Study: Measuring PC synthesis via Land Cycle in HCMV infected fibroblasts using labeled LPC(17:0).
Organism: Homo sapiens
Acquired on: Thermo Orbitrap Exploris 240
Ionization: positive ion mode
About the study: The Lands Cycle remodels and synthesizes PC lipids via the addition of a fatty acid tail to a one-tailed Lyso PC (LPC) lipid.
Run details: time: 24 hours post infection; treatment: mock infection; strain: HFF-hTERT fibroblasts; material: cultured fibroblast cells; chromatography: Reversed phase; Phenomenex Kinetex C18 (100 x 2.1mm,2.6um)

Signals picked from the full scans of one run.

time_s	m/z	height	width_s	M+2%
22	513.843	1.0e5	5	-
58	209.117	8.8e4	44	-
86	718.466	9.6e4	4	-
86	720.463	7.9e4	3	-
86	1068.215	7.0e4	12	-
86	660.508	6.1e4	7	-
86	542.594	6.1e4	5	-
86	366.721	5.4e4	6	-
86	656.514	4.6e4	5	-
86	658.511	7.6e4	5	-
86	761.658	6.3e4	12	-
86	747.754	5.8e4	10	-
86	602.550	5.5e4	3	-
87	779.483	4.0e5	16	-
87	778.447	3.9e5	16	-
87	769.572	2.7e5	10	-
87	762.620	2.5e5	8	-
87	765.578	2.3e5	12	-
87	838.403	2.3e5	12	-
87	550.608	2.1e5	16	-
87	776.525	1.9e5	13	-
87	1295.194	1.8e5	10	-
87	757.664	1.7e5	10	-
87	771.569	1.6e5	11	-
87	962.308	1.4e5	13	-
87	434.691	1.4e5	21	-
87	1290.239	1.3e5	9	-
87	753.462	1.3e5	7	-
87	752.709	1.3e5	8	-
87	759.661	1.1e5	10	-
87	370.741	1.1e5	17	-
87	662.517	1.0e5	4	38
87	552.605	9.7e4	18	-
87	778.522	9.6e4	12	-
87	1134.187	8.9e4	16	-
87	1279.293	8.7e4	11	-
87	1280.329	8.7e4	8	-
87	754.706	8.4e4	10	-
87	956.835	8.3e4	9	-
87	716.469	7.8e4	8	-
87	1294.233	5.9e4	15	-
87	1274.338	5.9e4	7	-
87	756.703	5.5e4	8	-
87	983.336	5.2e4	13	-
87	1070.212	4.9e4	3	-
87	1066.218	4.8e4	7	-
88	840.400	2.8e5	13	109
88	546.614	2.4e5	16	-
88	1012.278	1.8e5	9	-
88	662.531	1.8e5	14	-
88	1288.243	1.8e5	8	-
88	844.394	1.7e5	11	-
88	1283.287	1.5e5	9	-
88	209.117	1.2e5	33	-
88	1132.190	9.9e4	14	-
88	951.361	8.8e4	9	76
88	723.485	8.6e4	11	-
88	780.962	8.1e4	8	-
88	665.526	8.0e4	9	-
88	753.670	7.7e4	10	-
88	810.422	7.6e4	6	-
88	750.467	7.3e4	7	105
88	1282.326	7.2e4	11	-
88	376.732	7.1e4	17	-
88	1130.193	7.0e4	16	-
88	1061.843	6.9e4	9	-
88	815.415	6.9e4	7	-
88	1275.373	6.0e4	8	-
88	768.611	5.1e4	4	-
89	772.531	4.1e5	11	-
89	770.534	3.7e5	12	-
89	430.696	2.6e5	14	-
89	767.575	2.6e5	12	-
89	608.566	2.6e5	22	-
89	902.352	2.1e5	16	-
89	668.522	2.1e5	9	-
89	954.320	2.0e5	16	-
89	1014.276	2.0e5	15	-
89	724.483	2.0e5	15	-
89	764.617	1.7e5	11	-
89	1018.270	1.6e5	13	-
89	1307.103	1.6e5	9	-
89	763.581	1.4e5	10	-
89	755.667	1.3e5	12	-
89	1074.231	1.2e5	9	-
89	720.489	1.2e5	14	-
89	811.420	1.1e5	9	-
89	1368.020	1.1e5	9	-
89	1309.100	1.1e5	11	-
89	1289.204	1.0e5	8	-
89	661.519	8.7e4	12	-
89	964.305	7.0e4	14	-
89	1273.376	6.9e4	11	-
89	612.560	6.8e4	12	-
89	835.237	6.5e4	7	-
89	808.426	6.3e4	6	-
89	948.403	6.3e4	7	-
89	950.363	6.1e4	5	-
89	466.259	6.0e4	12	-
89	749.751	5.5e4	9	-
89	1269.382	5.4e4	9	-
89	1297.118	5.4e4	14	-
89	1362.028	5.2e4	4	-
89	1043.291	4.8e4	9	-
90	777.486	5.1e5	14	-
90	1308.064	4.0e5	12	-
90	958.314	3.5e5	15	-
90	1306.067	3.5e5	13	-
90	606.569	3.2e5	17	-
90	898.358	3.0e5	14	-
90	490.652	3.0e5	21	-
90	774.528	2.8e5	15	-
90	900.355	2.7e5	13	-
90	960.311	2.7e5	14	-
90	548.611	2.7e5	16	-
90	1298.154	2.6e5	10	78
90	432.694	2.4e5	16	-
90	781.480	2.4e5	12	-
90	773.492	2.4e5	12	-
90	896.361	2.4e5	13	-
90	760.623	2.3e5	10	-
90	488.655	2.2e5	16	-
90	1301.112	2.1e5	11	-
90	1291.201	2.1e5	9	-
90	1293.198	2.0e5	9	-
90	1303.109	2.0e5	13	-
90	374.735	1.8e5	13	-
90	492.649	1.8e5	21	-
90	788.433	1.7e5	16	-
90	1286.246	1.6e5	8	-
90	766.614	1.5e5	8	-
90	254.824	1.3e5	18	-
90	1276.334	1.2e5	9	-
90	1366.023	1.2e5	10	-
90	428.699	1.2e5	22	-
90	1285.284	1.2e5	8	-
90	1284.249	1.2e5	9	-
90	846.391	1.0e5	11	-
90	1294.159	9.7e4	12	-
90	894.364	9.6e4	14	-
90	758.626	9.5e4	9	-
90	258.818	9.0e4	13	-
90	776.450	8.9e4	19	-
90	1287.281	8.7e4	9	-
90	771.495	7.9e4	10	-
90	766.539	7.7e4	7	-
90	1304.145	7.5e4	8	-
90	755.459	7.2e4	10	-
90	695.504	7.2e4	7	-
90	631.591	7.2e4	4	-
90	954.838	6.8e4	12	-
90	355.063	6.6e4	20	-
90	950.881	6.5e4	10	-
90	1372.014	6.5e4	7	-
90	1268.420	6.3e4	10	-
90	778.965	6.1e4	7	-
90	440.725	5.9e4	27	-
90	745.757	5.7e4	11	-
90	957.353	5.6e4	5	-
90	694.614	5.6e4	21	-
90	790.429	5.5e4	17	-
90	966.346	5.3e4	13	-
90	748.715	5.2e4	10	-
90	576.700	5.1e4	14	-
90	865.421	5.0e4	10	-
90	1302.628	4.8e4	7	-
90	624.630	4.8e4	18	-
90	1070.237	4.7e4	12	-
91	786.435	4.0e5	16	-
91	1310.061	3.6e5	14	-
91	956.317	3.5e5	12	-
91	666.525	3.0e5	10	-
91	1305.106	2.1e5	11	-
91	372.738	1.6e5	14	-
91	1314.055	1.6e5	8	-
91	1297.191	1.4e5	8	-
91	1020.267	1.3e5	12	-
91	1281.290	1.2e5	12	-
91	812.419	1.2e5	10	-
91	1278.331	1.2e5	10	-
91	1292.237	1.1e5	10	-
91	1302.073	9.8e4	11	-
91	750.712	8.3e4	12	-
91	1370.016	7.4e4	17	-
91	867.419	6.8e4	7	-
91	1289.278	6.7e4	7	-
91	1059.365	6.4e4	7	-
91	742.544	5.9e4	19	-
91	906.346	5.8e4	11	-
91	436.688	5.3e4	17	-
91	1010.281	5.2e4	16	-
91	1318.049	5.1e4	6	-
91	779.446	5.1e4	5	-
91	1287.207	5.0e4	14	-
91	573.632	5.0e4	8	-
91	665.513	4.9e4	7	-
91	1080.222	4.8e4	7	-
91	634.658	4.8e4	22	-
91	775.489	3.8e5	16	-
91	664.528	2.6e5	20	-
